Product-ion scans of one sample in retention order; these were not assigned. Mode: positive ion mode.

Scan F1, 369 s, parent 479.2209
#ProductMz height
89.0575 0.33
101.1025 0.38
149.0996 0.49
173.1244 0.33
173.1544 0.64
191.1916 0.36
199.0947 0.35
209.1317 0.37
229.1677 0.38
380.2537 0.37
407.2078 0.56
410.2714 0.35
441.3123 0.37
447.9049 0.38
476.8563 0.41
476.8633 0.52
477.2799 0.56
477.3535 1.00

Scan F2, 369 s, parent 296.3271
#ProductMz height
109.1043 0.83
117.0702 0.72
146.0201 0.76
212.0970 0.83
214.0505 0.45
227.0563 0.69
249.2139 1.00
249.2799 0.59
263.1967 0.72
277.2158 0.93
278.2184 0.62
279.2325 0.93

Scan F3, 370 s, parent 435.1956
#ProductMz height
81.0320 0.04
85.0606 0.05
93.0667 0.04
105.0303 0.04
113.0581 0.05
125.0377 0.05
139.1172 0.04
171.1042 0.05
177.1137 0.05
190.0060 0.05
283.1725 0.04
289.1652 0.05
334.2891 0.05
354.2215 0.04
363.1786 0.15
365.1857 0.05
433.3232 0.05
435.1986 1.00

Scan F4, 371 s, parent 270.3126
#ProductMz height
93.0609 0.06
111.0827 0.11
123.1144 0.14
125.0999 0.10
127.0745 0.18
137.1371 0.11
163.1496 0.12
181.1838 0.09
191.1552 0.06
229.9575 0.17
235.1994 0.06
251.1439 0.08
251.2417 0.09
259.9171 0.14
260.1290 0.18
270.3153 1.00

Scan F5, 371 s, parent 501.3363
#ProductMz height
115.0466 0.06
126.0999 0.06
240.1546 0.06
251.0871 0.06
277.0964 0.09
313.0108 0.07
322.0847 0.06
345.2573 0.06
443.1450 0.07
460.2634 0.06
465.3287 0.06
467.3026 0.07
481.3723 0.07
484.2603 0.06
495.2827 0.06
499.3566 0.07
499.6756 0.06
501.3379 1.00

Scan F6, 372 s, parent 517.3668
#ProductMz height
115.0744 0.08
177.1055 0.08
245.1476 0.08
257.0544 0.08
260.1416 0.08
270.1254 0.08
283.1651 0.11
303.3721 0.08
307.2554 0.08
315.1952 0.09
396.0629 0.08
405.1708 0.08
433.1984 0.09
471.3922 0.08
481.3432 0.08
497.2253 0.08
515.3511 0.09
517.3688 1.00

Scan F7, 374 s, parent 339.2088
#ProductMz height
155.0766 0.04
156.0801 0.04
173.0483 0.05
174.0526 0.04
174.0903 0.18
191.0655 0.05
203.1130 0.17
205.1100 0.05
232.1322 0.14
249.0986 0.07
289.1337 0.09
307.1416 0.05
310.1853 0.04
321.1919 0.05
329.1615 0.05
337.0787 0.05
337.1037 0.09
339.2114 1.00

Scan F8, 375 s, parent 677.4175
#ProductMz height
229.1788 0.06
249.2128 0.05
291.2038 0.06
319.1569 0.05
331.2010 0.06
331.2264 0.05
339.7141 0.06
360.3153 0.06
365.1169 0.05
368.2286 0.06
388.9730 0.06
393.3133 0.06
404.0211 0.05
489.3392 0.06
507.2715 0.07
653.3066 0.07
675.4221 0.08
677.4222 1.00

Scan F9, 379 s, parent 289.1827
#ProductMz height
136.0620 0.03
167.1009 0.03
173.0490 0.03
174.0873 0.10
183.0970 0.05
191.0589 0.05
193.1181 0.04
203.1114 0.35
204.1133 0.03
205.0361 0.03
209.0708 0.05
229.0759 0.04
230.1300 0.03
231.0906 0.05
232.1324 0.12
249.0976 0.08
267.1102 0.04
289.1843 1.00

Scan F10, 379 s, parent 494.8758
#ProductMz height
89.0588 0.85
133.0855 1.00
177.1132 0.32
279.1886 0.22
310.3457 0.45
311.3439 0.26
322.2235 0.25
360.3119 0.25
374.3308 0.24
388.3430 0.35
402.3592 0.81
416.3708 0.56
417.3623 0.23
430.3832 0.27
470.3259 0.37
486.4553 0.26
490.4113 0.37
494.8742 0.47

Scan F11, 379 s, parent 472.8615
#ProductMz height
89.0587 0.64
133.0857 1.00
177.1080 0.30
178.1092 0.23
218.1367 0.22
265.7384 0.24
278.1963 0.25
310.3431 0.22
311.3455 0.27
318.7771 0.23
331.7022 0.22
332.2805 0.30
354.3740 0.26
374.3240 0.57
388.3503 0.28
389.3385 0.22
402.3611 0.36
416.3723 0.30

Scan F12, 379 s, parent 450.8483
#ProductMz height
89.0588 0.82
117.0936 0.31
133.0860 1.00
145.1243 0.59
163.1473 0.35
236.1744 0.32
288.7560 0.31
310.3440 0.43
312.3517 0.42
316.2930 0.59
331.2997 0.32
331.7874 0.35
374.3248 0.63
375.8310 0.44
388.3431 0.32
416.3769 0.38
431.3994 0.37
450.8491 0.51

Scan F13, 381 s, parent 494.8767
#ProductMz height
85.0918 0.44
87.0434 0.70
89.0578 1.00
133.0869 0.82
281.1650 0.43
309.7673 0.43
310.3477 0.70
331.7598 0.52
354.3686 0.46
358.3274 0.55
360.3188 0.66
374.3250 0.51
417.3818 0.51
430.3884 0.87
461.8388 0.63
469.8218 0.46
474.4164 0.48
494.8825 0.53

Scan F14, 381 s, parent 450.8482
#ProductMz height
89.0585 1.00
102.0878 0.33
115.1097 0.48
117.0889 0.47
133.0827 0.71
178.1161 0.35
195.1239 0.36
247.1487 0.32
346.2982 0.33
372.3491 0.36
388.3395 0.36
402.3559 0.35
416.3727 0.50
425.7953 0.43
430.3858 0.39
432.3632 0.32
446.3784 0.36
450.8510 0.88

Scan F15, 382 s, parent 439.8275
#ProductMz height
87.0464 0.07
115.1106 0.08
123.1121 0.07
179.0721 0.07
234.1711 0.10
264.0976 0.08
274.2387 0.06
296.3320 0.07
310.3524 0.09
313.6803 0.07
328.3621 0.06
352.2935 0.07
353.8052 0.06
360.3039 0.07
366.2452 0.06
410.2654 0.07
430.3902 0.08
439.8318 1.00

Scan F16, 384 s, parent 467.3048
#ProductMz height
89.0591 0.06
117.0900 0.09
133.0846 0.06
177.1097 0.08
186.1264 0.07
187.0802 0.05
240.2381 0.08
244.1680 0.06
259.0896 0.06
356.7299 0.06
371.2390 0.06
435.2866 0.06
447.2886 0.07
451.3596 0.07
464.8102 0.06
464.8524 0.07
465.3849 0.12
467.3087 1.00

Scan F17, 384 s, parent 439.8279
#ProductMz height
85.1029 0.15
97.0841 0.15
115.0732 0.19
133.0899 0.33
195.1157 0.15
207.1745 0.15
239.0543 0.17
253.1141 0.15
254.1353 0.18
269.2036 0.16
278.1911 0.14
300.2934 0.16
340.3279 0.17
370.2459 0.22
371.7073 0.15
423.3435 0.16
429.7864 0.16
439.8288 1.00

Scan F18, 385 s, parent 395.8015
#ProductMz height
108.0893 0.25
109.0646 0.18
170.0979 0.23
181.0207 0.19
210.1002 0.22
219.1469 0.18
229.8371 0.21
234.1748 0.16
258.2539 0.19
289.1861 0.23
310.3421 0.20
322.1854 0.16
360.9176 0.21
364.0532 0.29
368.2220 0.23
371.2087 0.21
385.3143 0.22
395.8062 1.00

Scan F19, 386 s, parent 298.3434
#ProductMz height
129.0941 0.11
139.0869 0.08
161.0936 0.08
165.1501 0.09
184.8697 0.07
199.0550 0.03
209.0334 0.08
219.2086 0.10
223.1685 0.08
241.9080 0.14
247.1396 0.02
251.2407 0.16
261.1003 0.12
279.2328 0.19
288.1573 0.08
296.6809 0.12
298.3461 1.00

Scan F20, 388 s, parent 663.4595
#ProductMz height
101.0983 0.02
137.1327 0.02
213.1274 0.02
296.3312 0.02
321.2388 0.02
345.0358 0.02
350.2304 0.03
421.2463 0.03
432.9053 0.02
471.1642 0.02
479.2388 0.02
551.7086 0.03
585.2895 0.02
595.4070 0.02
615.3538 0.02
633.8782 0.02
661.4460 0.18
663.4677 1.00

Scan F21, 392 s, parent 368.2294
#ProductMz height
173.0451 0.04
174.0912 0.11
189.0439 0.04
203.1113 0.26
229.0743 0.06
231.0912 0.04
232.0905 0.04
232.1346 0.06
249.1002 0.14
261.1557 0.06
289.1292 0.06
307.1418 0.07
308.1442 0.04
327.0700 0.04
327.2018 0.05
347.1756 0.12
349.1800 0.05
368.2326 1.00

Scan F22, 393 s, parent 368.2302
#ProductMz height
154.0736 0.06
157.1207 0.05
173.0456 0.06
174.0892 0.06
203.1093 0.36
213.0721 0.05
223.1263 0.05
232.1347 0.16
247.0733 0.06
249.0964 0.06
289.1350 0.13
310.1912 0.09
318.1650 0.07
339.7103 0.07
347.1772 0.10
356.6691 0.06
366.1793 0.05
368.2307 1.00

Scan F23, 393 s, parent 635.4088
#ProductMz height
85.0990 0.03
115.0722 0.03
121.0964 0.03
163.1062 0.04
204.0985 0.04
231.0850 0.03
232.1337 0.03
247.2204 0.03
277.0988 0.04
327.1893 0.05
339.2150 0.03
360.3152 0.04
378.2198 0.04
383.3766 0.03
394.6809 0.03
481.2363 0.04
539.2614 0.08
635.4127 1.00

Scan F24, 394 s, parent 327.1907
#ProductMz height
99.0819 0.41
117.0891 0.46
154.0564 0.54
184.2093 0.40
187.2217 0.37
206.0310 0.39
208.0179 0.40
209.0291 0.45
246.0634 0.50
247.0452 0.56
247.0554 0.44
249.0474 0.44
251.0588 0.37
276.1484 0.52
305.0948 0.39
306.1082 0.40
307.1071 0.47
327.1950 1.00

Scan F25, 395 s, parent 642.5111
#ProductMz height
97.1009 0.10
115.1449 0.12
173.1541 0.17
174.1536 0.10
191.1633 0.10
191.1826 0.10
221.1201 0.10
231.1997 0.10
275.1400 0.10
283.2323 0.11
311.2023 0.15
318.7041 0.12
327.1905 0.09
366.1566 0.11
460.2091 0.16
597.4525 0.10
598.4666 0.10
642.5126 1.00

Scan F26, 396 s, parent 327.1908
#ProductMz height
95.0133 0.38
116.1128 0.41
118.9779 0.59
162.9563 0.43
177.0713 0.49
183.0732 0.38
186.2166 0.86
189.0051 1.00
195.1100 0.49
199.1474 0.46
209.0284 0.75
244.0558 0.40
247.0517 0.86
249.0415 0.44
251.0564 0.95
265.0729 0.41
293.0659 0.40
319.1678 0.40

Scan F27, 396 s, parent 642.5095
#ProductMz height
101.0982 0.16
115.1130 0.20
116.0764 0.15
133.0863 0.21
133.1300 0.16
173.1538 0.22
175.1327 0.14
177.1127 0.29
215.1629 0.16
231.1962 0.15
243.9531 0.15
296.0805 0.14
319.2070 0.13
327.2144 0.15
472.6603 0.15
607.3612 0.15
639.4150 0.15
642.5137 1.00

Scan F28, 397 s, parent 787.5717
#ProductMz height
131.1062 1.00
173.1264 0.20
175.1012 0.18
175.1329 0.27
176.1318 0.26
189.1498 0.55
217.1786 0.16
233.1712 0.38
247.1902 0.24
318.7019 0.17
323.2437 0.21
328.0738 0.17
440.3407 0.20
458.5020 0.17
698.3997 0.18
734.0737 0.16
785.5458 0.20
787.5686 0.19

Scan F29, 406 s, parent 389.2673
#ProductMz height
81.0320 0.40
81.0463 0.19
99.0809 0.66
101.0951 0.17
115.0742 0.53
117.0906 0.94
157.1228 0.69
158.1274 0.19
175.1330 1.00
176.1395 0.27
206.1385 0.18
215.1636 0.57
233.1762 0.31
234.1778 0.16
291.2147 0.40
349.2464 0.17
367.2691 0.16
371.2367 0.17

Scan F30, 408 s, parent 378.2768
#ProductMz height
87.0408 0.20
89.0597 0.19
98.9709 0.11
99.0813 0.50
115.0751 0.49
117.0907 1.00
118.0942 0.16
132.9783 0.10
133.0862 0.18
157.1219 0.61
158.1243 0.11
175.1315 0.85
176.1330 0.16
177.1401 0.12
195.1217 0.36
233.1721 0.52
253.0758 0.11
349.2560 0.13

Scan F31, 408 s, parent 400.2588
#ProductMz height
81.0302 0.16
99.0791 0.14
107.0934 0.16
116.0828 0.12
156.0701 0.17
157.0119 0.17
185.0778 0.13
203.1022 0.32
231.0865 0.13
233.1301 0.14
277.1322 0.13
305.1612 0.13
339.7289 0.15
347.1914 0.20
351.7033 0.15
397.7542 1.00
398.2503 0.67
400.2615 0.59

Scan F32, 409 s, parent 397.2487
#ProductMz height
81.0318 0.11
174.0891 0.14
176.0865 0.13
202.0975 0.13
203.1104 0.36
203.1492 0.14
204.1068 0.12
232.1356 0.17
233.1723 0.12
249.0962 0.21
271.1225 0.16
289.1206 0.16
289.1646 0.16
290.1577 0.11
329.1742 0.11
347.1760 0.14
348.1749 0.20
397.2518 1.00

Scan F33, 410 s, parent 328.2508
#ProductMz height
77.0572 0.21
98.1029 0.18
115.0763 0.24
115.1127 0.23
116.1061 0.10
117.0890 1.00
135.0922 0.17
173.1365 0.10
175.1311 0.96
176.1287 0.19
192.0947 0.10
205.0154 0.12
233.1756 0.22
234.1799 0.17
251.1957 0.20
252.1890 0.10
291.2165 0.15
310.2188 0.13

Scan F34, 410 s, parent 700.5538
#ProductMz height
110.1044 0.05
115.1118 0.10
116.1126 0.05
173.1532 0.13
174.1580 0.06
191.1712 0.04
231.1927 0.07
235.1102 0.05
289.2291 0.05
309.2164 0.06
345.2083 0.05
357.2141 0.05
371.2033 0.04
427.1879 0.04
655.5008 0.06
690.8871 0.05
697.4546 0.05
700.5538 1.00

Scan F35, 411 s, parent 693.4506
#ProductMz height
191.0225 0.02
203.0923 0.03
247.0417 0.03
251.0595 0.03
263.0820 0.02
263.1337 0.03
356.2110 0.07
356.7180 0.03
357.2109 0.05
357.7216 0.04
358.2133 0.03
359.2193 0.03
537.2578 0.02
539.2681 0.05
597.2640 0.02
597.3093 0.05
601.2843 0.02
693.4536 1.00

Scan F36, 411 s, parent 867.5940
#ProductMz height
176.1366 0.03
191.0473 0.04
195.0149 0.03
214.2561 0.03
240.0583 0.03
242.0583 0.04
260.0641 0.03
271.2750 0.03
285.1628 0.03
288.0683 0.03
300.1026 0.03
347.2241 0.03
389.2329 0.03
693.4423 0.03
750.4161 0.06
863.6690 0.07
864.6392 0.04
867.5959 1.00

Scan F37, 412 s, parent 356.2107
#ProductMz height
115.1080 0.25
160.9846 0.37
188.0293 0.27
191.0295 0.25
197.1041 0.29
206.9968 0.26
209.0354 0.35
209.0764 0.27
229.0495 0.28
244.1119 0.25
249.0666 0.89
250.0595 0.33
290.1008 0.27
307.0836 0.55
307.1198 0.51
335.2039 0.27
343.0851 0.27
356.2128 1.00

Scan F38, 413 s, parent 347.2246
#ProductMz height
115.1149 0.02
133.0196 0.03
174.0893 0.05
191.0570 0.03
203.1101 0.24
231.0878 0.03
232.1333 0.04
233.1378 0.02
247.0876 0.02
249.0998 0.08
261.1548 0.05
267.1120 0.04
271.1272 0.03
289.1352 0.05
290.1427 0.02
307.1448 0.03
308.1434 0.03
347.2274 1.00

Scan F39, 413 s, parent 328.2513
#ProductMz height
99.0819 0.13
101.0992 0.23
115.0743 0.31
115.1137 0.17
117.0906 1.00
173.1534 0.16
174.9891 0.14
175.1318 0.44
193.1398 0.13
233.1716 0.72
234.1797 0.19
239.0940 0.20
251.1847 0.14
252.1894 0.13
281.8363 0.15
287.1164 0.14
291.2106 0.14
293.8674 0.13

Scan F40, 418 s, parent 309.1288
#ProductMz height
168.1446 0.03
174.9363 0.03
184.8854 0.05
203.8908 0.03
214.0173 0.02
216.8732 0.04
230.8791 0.05
259.8492 0.03
278.2137 0.05
286.0273 0.02
306.9552 0.03
307.1436 0.02
309.1300 1.00

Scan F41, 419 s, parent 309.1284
#ProductMz height
81.0356 0.06
105.0181 0.03
145.1019 0.08
157.1269 0.06
218.8607 0.05
248.8737 0.05
251.1535 0.04
261.0100 0.06
269.0631 0.04
278.2176 0.06
287.8867 0.05
303.1923 0.06
309.1302 1.00

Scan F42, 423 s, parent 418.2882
#ProductMz height
81.0323 0.25
99.0799 0.87
100.0914 0.15
101.0947 0.22
115.0739 0.59
117.0913 0.63
118.0954 0.18
157.1219 1.00
166.1262 0.17
175.1330 0.96
215.1623 0.33
233.1732 0.55
291.2143 0.40
292.2176 0.18
310.2192 0.16
349.2599 0.20
371.2441 0.14
407.3029 0.16

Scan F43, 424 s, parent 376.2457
#ProductMz height
173.0445 0.07
174.0499 0.05
174.0875 0.09
191.0599 0.11
193.1177 0.05
203.1125 0.18
229.0684 0.05
231.0919 0.06
232.1322 0.14
234.1224 0.05
249.1048 0.10
267.1070 0.05
271.1127 0.06
289.1368 0.12
307.1442 0.18
333.3066 0.05
347.1760 0.27
376.2469 1.00

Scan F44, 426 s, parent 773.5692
#ProductMz height
101.0942 0.16
115.1121 0.47
117.0890 0.19
159.1387 0.15
173.1543 1.00
174.1579 0.31
189.1443 0.16
191.1634 0.29
231.1967 0.66
233.1713 0.26
249.2039 0.30
289.2405 0.29
291.2226 0.15
307.2502 0.25
365.2899 0.17
713.5416 0.96
714.5411 0.24
715.5416 0.16

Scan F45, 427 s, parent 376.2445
#ProductMz height
171.0261 0.05
173.0440 0.04
174.0882 0.08
191.0533 0.04
203.1115 0.09
205.1072 0.05
231.0910 0.11
231.1277 0.04
232.1341 0.09
247.0798 0.05
255.2571 0.04
261.1528 0.09
289.1351 0.13
290.1632 0.09
329.1660 0.06
347.1751 0.18
347.2264 0.06
376.2473 1.00

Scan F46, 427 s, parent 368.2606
#ProductMz height
81.0310 0.29
91.0566 0.16
101.0942 0.13
115.1106 0.75
116.1163 0.18
117.0916 0.90
118.0904 0.23
119.0967 0.17
173.1532 0.35
174.1394 0.17
175.1325 1.00
176.1344 0.14
193.1428 0.22
231.1922 0.19
233.1774 0.50
234.1591 0.18
292.2143 0.19
368.2622 0.32

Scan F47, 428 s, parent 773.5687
#ProductMz height
115.1121 0.56
116.1155 0.16
173.1540 1.00
174.1598 0.13
175.1316 0.18
214.1663 0.13
231.1948 0.52
232.1984 0.30
249.2064 0.16
289.2405 0.24
291.2148 0.15
307.2441 0.17
405.3312 0.14
423.3274 0.26
425.3247 0.15
713.5349 0.91
714.5442 0.42
715.5540 0.19

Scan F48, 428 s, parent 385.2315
#ProductMz height
97.1018 0.23
115.1091 0.22
117.1000 0.22
160.9838 0.23
173.1544 0.32
191.0237 0.52
205.0331 0.23
207.0261 0.28
246.0614 0.36
247.0482 0.30
249.0603 0.48
251.0616 0.35
271.1807 0.24
291.1532 0.33
307.1044 0.58
318.1939 0.26
365.1472 0.31
385.2331 1.00

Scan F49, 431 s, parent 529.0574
#ProductMz height
87.0475 0.19
101.0960 0.17
115.0778 0.45
117.0904 1.00
136.1061 0.17
173.1544 0.37
175.1326 0.77
233.0589 0.18
233.1753 0.56
274.2064 0.17
291.2123 0.28
292.2214 0.21
293.2368 0.20
309.2331 0.23
313.2050 0.19
349.2617 0.18
384.3374 0.18
416.2418 0.20

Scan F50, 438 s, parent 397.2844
#ProductMz height
81.0309 0.10
101.0971 0.06
115.0737 0.09
115.1121 0.68
117.0914 1.00
118.0926 0.09
119.0968 0.08
173.1536 0.34
174.1591 0.11
175.1317 0.72
176.1367 0.20
231.1959 0.10
233.1747 0.18
234.1785 0.07
251.1814 0.06
291.2170 0.16
349.2600 0.08
367.2720 0.06

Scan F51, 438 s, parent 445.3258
#ProductMz height
81.0321 0.24
99.0618 0.19
99.0805 0.37
99.0978 0.13
100.0815 0.11
101.0937 0.23
115.0760 0.12
117.0905 0.68
118.0911 0.11
157.1214 1.00
175.1324 0.67
176.1332 0.22
233.1751 0.66
234.1803 0.19
291.2146 0.18
310.2229 0.11
349.2556 0.18
429.2794 0.15

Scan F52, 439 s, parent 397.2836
#ProductMz height
81.0302 0.09
99.0792 0.08
101.0950 0.06
115.0758 0.06
115.1116 0.53
116.1159 0.09
117.0911 1.00
135.1007 0.06
159.1384 0.07
173.1534 0.40
175.1323 0.74
233.1747 0.35
234.1786 0.08
291.2160 0.15
292.2188 0.10
309.2280 0.06
349.2598 0.11
367.2689 0.06

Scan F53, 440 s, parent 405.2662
#ProductMz height
97.1006 0.12
115.1107 0.14
154.0762 0.12
171.1394 0.36
172.1463 0.11
174.0904 0.12
203.0842 0.17
203.1134 0.39
209.0692 0.11
261.1518 0.22
267.1259 0.11
289.2396 0.11
290.1683 0.11
307.1421 0.13
319.1891 0.13
347.1899 0.15
391.3451 0.14
405.2681 1.00

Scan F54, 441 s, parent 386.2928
#ProductMz height
99.0802 0.04
101.0964 0.04
115.0748 0.06
115.1116 0.30
116.1144 0.03
117.0910 1.00
118.0935 0.06
135.1013 0.05
173.1545 0.13
174.1572 0.02
175.1326 0.45
176.1358 0.05
177.1356 0.02
233.1745 0.28
234.1782 0.05
291.2169 0.07
309.2245 0.02

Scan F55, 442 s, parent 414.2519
#ProductMz height
115.1118 0.46
133.0886 0.43
168.1035 0.43
175.0656 0.32
206.0293 0.46
207.0281 0.33
211.0296 0.47
246.0790 0.33
247.0512 1.00
249.0418 0.39
262.0637 0.64
286.0936 0.32
291.1020 0.39
307.1055 0.73
319.1891 0.34
347.1358 0.32
365.1452 0.76
414.2545 0.98

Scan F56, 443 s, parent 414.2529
#ProductMz height
115.1108 0.94
173.1541 0.49
189.0090 0.60
207.0175 0.69
209.0092 0.56
213.0269 0.43
231.0489 0.49
247.0528 0.54
286.0902 0.44
289.0796 0.40
293.1033 0.53
304.1064 0.53
307.0955 0.56
329.1892 0.60
365.1417 1.00
367.1344 0.54
405.1952 0.40
407.1617 0.50

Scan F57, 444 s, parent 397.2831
#ProductMz height
81.0322 0.54
99.0802 0.17
115.1125 0.61
116.1139 0.19
117.0908 1.00
118.0977 0.15
173.1540 0.73
174.1559 0.18
175.1320 0.67
176.1364 0.21
231.1959 0.17
233.1755 0.37
291.2170 0.14
292.2196 0.12
309.2323 0.11
311.2261 0.15
347.2801 0.18
350.2585 0.12

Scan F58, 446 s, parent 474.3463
#ProductMz height
81.0309 0.16
81.0705 0.08
99.0804 0.65
101.0965 0.08
115.0755 0.22
117.0915 0.72
118.0937 0.07
157.1227 1.00
158.1260 0.08
175.1336 0.66
176.1365 0.09
206.1395 0.11
215.1653 0.23
233.1755 0.33
234.1771 0.07
291.2181 0.15
371.2407 0.07
429.2809 0.08

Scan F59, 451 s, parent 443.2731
#ProductMz height
115.1120 0.48
115.1427 0.26
117.0912 0.34
173.1507 0.34
183.0758 0.21
189.0089 0.34
190.9926 0.19
191.0187 0.34
244.0463 0.34
247.0497 0.43
249.0622 0.48
305.0992 0.37
307.1018 0.39
347.1472 0.20
365.1551 0.28
420.1548 0.20
423.1882 0.66
443.2783 1.00

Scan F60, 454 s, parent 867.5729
#ProductMz height
115.1086 0.03
173.1526 0.04
305.0883 0.02
307.1004 0.04
347.1189 0.02
365.1385 0.04
367.1391 0.02
440.9509 0.03
443.2751 0.08
443.7776 0.05
444.2792 0.09
444.7645 0.03
445.7774 0.03
452.2761 0.03
656.3624 0.07
713.3997 0.05
728.0806 0.02
867.5789 1.00

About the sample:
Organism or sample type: Homo sapiens
Acquired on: maXis
Study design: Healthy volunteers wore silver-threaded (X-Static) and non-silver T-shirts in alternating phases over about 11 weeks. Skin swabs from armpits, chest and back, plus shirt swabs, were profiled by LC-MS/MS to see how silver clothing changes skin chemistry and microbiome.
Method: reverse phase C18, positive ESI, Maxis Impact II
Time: Week 4
Material: skin swab, armpit
Clinical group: healthy
Study: Lululemon clothes study
